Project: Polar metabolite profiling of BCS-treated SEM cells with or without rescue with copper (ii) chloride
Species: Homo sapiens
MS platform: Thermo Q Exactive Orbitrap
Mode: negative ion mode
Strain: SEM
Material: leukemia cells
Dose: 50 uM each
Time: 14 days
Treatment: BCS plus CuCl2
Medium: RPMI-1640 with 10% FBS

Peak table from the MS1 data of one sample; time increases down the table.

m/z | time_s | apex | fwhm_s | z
169.087 | 466 | 1.9e5 | 31 | -
113.024 | 466 | 1.6e5 | 28 | -
80.917 | 466 | 1.3e5 | 10 | -
185.987 | 466 | 1.3e5 | 33 | -
249.150 | 466 | 1.2e5 | 53 | -
204.051 | 468 | 4.3e5 | 28 | -
341.833 | 468 | 3.9e5 | 9 | -
323.079 | 468 | 3.0e5 | 8 | 1
411.955 | 468 | 2.4e5 | 16 | -
170.008 | 468 | 2.0e5 | 56 | -
262.057 | 468 | 1.9e5 | 17 | -
222.765 | 468 | 1.4e5 | 9 | -
224.763 | 468 | 1.2e5 | 4 | -
78.919 | 468 | 1.2e5 | 10 | -
287.964 | 468 | 1.1e5 | 12 | -
343.068 | 469 | 4.6e5 | 12 | -
295.885 | 469 | 4.2e5 | 9 | -
297.883 | 469 | 2.6e5 | 9 | -
319.067 | 469 | 1.9e5 | 25 | -
154.947 | 469 | 1.8e5 | 34 | -
243.486 | 469 | 1.7e5 | 6 | -
123.902 | 469 | 1.3e5 | 15 | -
349.090 | 469 | 1.3e5 | 7 | -
216.051 | 469 | 1.3e5 | 18 | -
91.022 | 471 | 1.7e6 | 58 | -
561.971 | 471 | 1.5e5 | 10 | -
210.041 | 471 | 1.4e5 | 10 | -
421.079 | 471 | 1.3e5 | 15 | -
507.035 | 471 | 1.0e5 | 15 | -
351.074 | 472 | 5.4e5 | 10 | 1
531.968 | 472 | 4.1e5 | 10 | 1
350.078 | 472 | 1.3e5 | 11 | -
336.075 | 472 | 3.2e5 | 12 | -
169.016 | 472 | 3.0e5 | 58 | -
143.071 | 472 | 2.2e5 | 33 | -
409.079 | 472 | 1.4e5 | 9 | -
163.077 | 472 | 1.3e5 | 19 | -
238.978 | 472 | 1.2e5 | 16 | -
379.069 | 472 | 1.2e5 | 16 | -
131.018 | 472 | 1.1e5 | 13 | -
201.113 | 472 | 1.1e5 | 12 | -
343.981 | 473 | 1.5e5 | 9 | -
389.073 | 474 | 8.5e5 | 21 | 1
344.976 | 474 | 5.7e5 | 13 | 1
362.054 | 474 | 4.8e5 | 14 | 1
95.980 | 474 | 4.1e5 | 50 | -
362.986 | 474 | 2.3e5 | 7 | -
363.074 | 474 | 2.3e5 | 9 | -
253.093 | 474 | 1.9e5 | 10 | -
141.019 | 474 | 1.4e5 | 9 | -
440.965 | 474 | 1.4e5 | 9 | -
387.037 | 474 | 1.3e5 | 12 | -
106.996 | 474 | 1.3e5 | 19 | -
131.035 | 475 | 3.8e5 | 13 | -
247.994 | 475 | 2.8e5 | 9 | -
321.083 | 475 | 2.0e5 | 21 | -
334.058 | 475 | 1.5e5 | 12 | -
223.046 | 475 | 1.5e5 | 21 | -
361.058 | 475 | 1.5e5 | 15 | -
465.068 | 475 | 1.3e5 | 12 | -
270.008 | 477 | 1.5e6 | 9 | 1
243.051 | 477 | 1.1e6 | 9 | 1
407.084 | 477 | 3.7e5 | 12 | 1
297.047 | 477 | 3.2e5 | 46 | -
239.004 | 477 | 3.0e5 | 19 | -
249.062 | 477 | 2.4e5 | 35 | -
108.996 | 477 | 2.0e5 | 49 | -
434.040 | 477 | 1.6e5 | 8 | -
185.155 | 477 | 1.6e5 | 36 | -
179.056 | 477 | 1.5e5 | 27 | -
232.046 | 477 | 1.2e5 | 15 | -
395.064 | 477 | 1.2e5 | 11 | -
199.098 | 477 | 1.1e5 | 33 | -
195.030 | 477 | 1.1e5 | 9 | -
201.041 | 478 | 1.4e6 | 18 | 1
287.052 | 478 | 1.0e6 | 10 | -
396.970 | 478 | 6.0e5 | 21 | -
307.066 | 478 | 1.8e5 | 12 | -
135.035 | 478 | 1.6e5 | 6 | -
135.025 | 478 | 1.6e5 | 6 | -
431.031 | 478 | 1.4e5 | 10 | -
136.863 | 478 | 1.3e5 | 13 | -
310.003 | 478 | 1.1e5 | 18 | -
343.052 | 478 | 1.1e5 | 10 | -
395.172 | 478 | 1.1e5 | 10 | -
165.029 | 480 | 1.0e6 | 9 | -
277.037 | 480 | 9.2e5 | 12 | 1
305.032 | 480 | 6.8e5 | 9 | -
309.052 | 480 | 4.2e5 | 12 | -
191.039 | 480 | 3.1e5 | 18 | -
111.020 | 480 | 3.0e5 | 12 | -
185.009 | 480 | 2.7e5 | 9 | -
276.041 | 480 | 2.6e5 | 6 | -
578.931 | 480 | 2.6e5 | 10 | -
213.982 | 480 | 1.9e5 | 36 | -
323.043 | 480 | 1.9e5 | 7 | -
266.002 | 480 | 1.7e5 | 11 | -
92.928 | 480 | 1.7e5 | 10 | -
222.062 | 480 | 1.6e5 | 6 | -
216.051 | 480 | 1.3e5 | 6 | -
283.046 | 480 | 1.1e5 | 13 | -
291.053 | 481 | 1.3e6 | 6 | -
290.057 | 481 | 3.5e5 | 6 | -
437.094 | 481 | 3.1e5 | 11 | 1
363.038 | 481 | 2.3e5 | 15 | -
304.036 | 481 | 1.5e5 | 7 | -
266.998 | 481 | 7.0e5 | 10 | -
132.868 | 481 | 5.2e5 | 15 | -
71.014 | 481 | 3.3e5 | 10 | -
446.991 | 481 | 2.7e5 | 9 | 1
272.054 | 481 | 2.5e5 | 9 | -
558.999 | 481 | 2.2e5 | 12 | -
193.014 | 481 | 2.1e5 | 13 | -
423.078 | 481 | 1.3e5 | 7 | -
338.051 | 481 | 1.3e5 | 8 | -
222.981 | 481 | 1.2e5 | 4 | -
389.053 | 481 | 1.1e5 | 9 | -
247.026 | 481 | 1.1e5 | 9 | -
369.014 | 482 | 7.7e5 | 9 | 1
376.050 | 482 | 5.8e5 | 21 | -
402.991 | 482 | 3.3e5 | 8 | 1
105.008 | 483 | 3.2e5 | 6 | -
292.072 | 483 | 2.6e5 | 7 | -
125.024 | 483 | 2.4e5 | 16 | -
268.018 | 483 | 2.3e5 | 6 | -
365.085 | 483 | 2.1e5 | 7 | -
562.065 | 483 | 2.0e5 | 12 | -
355.070 | 483 | 1.9e5 | 9 | -
353.090 | 483 | 1.8e5 | 7 | -
288.056 | 483 | 1.4e5 | 9 | -
294.072 | 483 | 1.2e5 | 6 | -
134.018 | 483 | 1.1e5 | 19 | -
331.054 | 484 | 1.2e5 | 4 | -
349.039 | 484 | 1.5e6 | 13 | 1
167.021 | 484 | 5.6e5 | 7 | -
220.983 | 484 | 3.0e5 | 6 | -
234.062 | 484 | 2.1e5 | 18 | -
281.249 | 484 | 1.9e5 | 6 | -
409.099 | 484 | 1.7e5 | 9 | -
273.073 | 484 | 1.4e5 | 4 | -
441.033 | 484 | 1.2e5 | 3 | -
375.086 | 484 | 1.2e5 | 6 | -
607.990 | 484 | 1.1e5 | 18 | -
394.009 | 485 | 2.4e5 | 12 | -
449.007 | 485 | 1.8e5 | 9 | -
291.053 | 485 | 1.8e6 | 4 | -
197.808 | 485 | 1.2e6 | 15 | -
293.069 | 485 | 1.1e6 | 7 | -
195.811 | 485 | 9.8e5 | 10 | -
371.029 | 485 | 9.2e5 | 9 | 1
199.805 | 485 | 7.6e5 | 7 | -
349.014 | 485 | 5.8e5 | 9 | 1
229.959 | 485 | 4.4e5 | 7 | -
237.023 | 485 | 2.3e5 | 6 | -
451.023 | 485 | 2.2e5 | 7 | -
231.031 | 485 | 1.8e5 | 4 | -
376.129 | 485 | 1.6e5 | 9 | -
73.029 | 485 | 1.6e5 | 6 | -
248.034 | 485 | 1.4e5 | 4 | -
377.053 | 485 | 1.2e5 | 19 | -
201.052 | 487 | 2.1e6 | 19 | -
135.023 | 487 | 1.8e6 | 10 | -
351.055 | 487 | 1.5e6 | 10 | 1
373.045 | 487 | 9.7e5 | 6 | 1
211.001 | 487 | 6.6e5 | 9 | -
355.034 | 487 | 5.0e5 | 6 | -
166.075 | 487 | 4.0e5 | 12 | -
222.999 | 487 | 3.8e5 | 4 | -
421.011 | 487 | 3.2e5 | 9 | -
396.023 | 487 | 2.5e5 | 7 | -
207.051 | 487 | 2.1e5 | 6 | -
258.023 | 487 | 1.8e5 | 6 | -
367.029 | 487 | 1.5e5 | 9 | -
343.034 | 488 | 1.9e6 | 7 | 1
341.018 | 488 | 1.1e6 | 9 | 1
309.035 | 488 | 2.4e5 | 7 | -
367.100 | 488 | 2.1e5 | 7 | -
353.070 | 488 | 9.3e5 | 7 | -
163.080 | 488 | 4.2e5 | 10 | -
164.015 | 488 | 3.3e5 | 10 | -
295.013 | 488 | 3.2e5 | 7 | -
353.019 | 488 | 2.9e5 | 5 | -
391.001 | 488 | 2.9e5 | 9 | -
356.084 | 488 | 2.5e5 | 4 | -
365.013 | 488 | 2.4e5 | 11 | -
230.067 | 488 | 2.3e5 | 13 | -
489.054 | 488 | 2.3e5 | 6 | -
418.996 | 488 | 2.3e5 | 7 | -
325.024 | 490 | 6.0e5 | 5 | -
309.026 | 490 | 3.1e5 | 9 | -
299.062 | 490 | 1.9e6 | 11 | -
301.078 | 490 | 1.9e6 | 9 | -
305.024 | 490 | 3.2e5 | 9 | -
321.045 | 490 | 3.1e5 | 14 | -
374.113 | 490 | 2.2e5 | 20 | -
461.061 | 490 | 1.7e5 | 4 | -
378.066 | 491 | 4.2e5 | 9 | -
192.989 | 491 | 4.1e5 | 6 | -
165.035 | 493 | 1.9e6 | 7 | -
181.072 | 493 | 9.3e5 | 16 | -
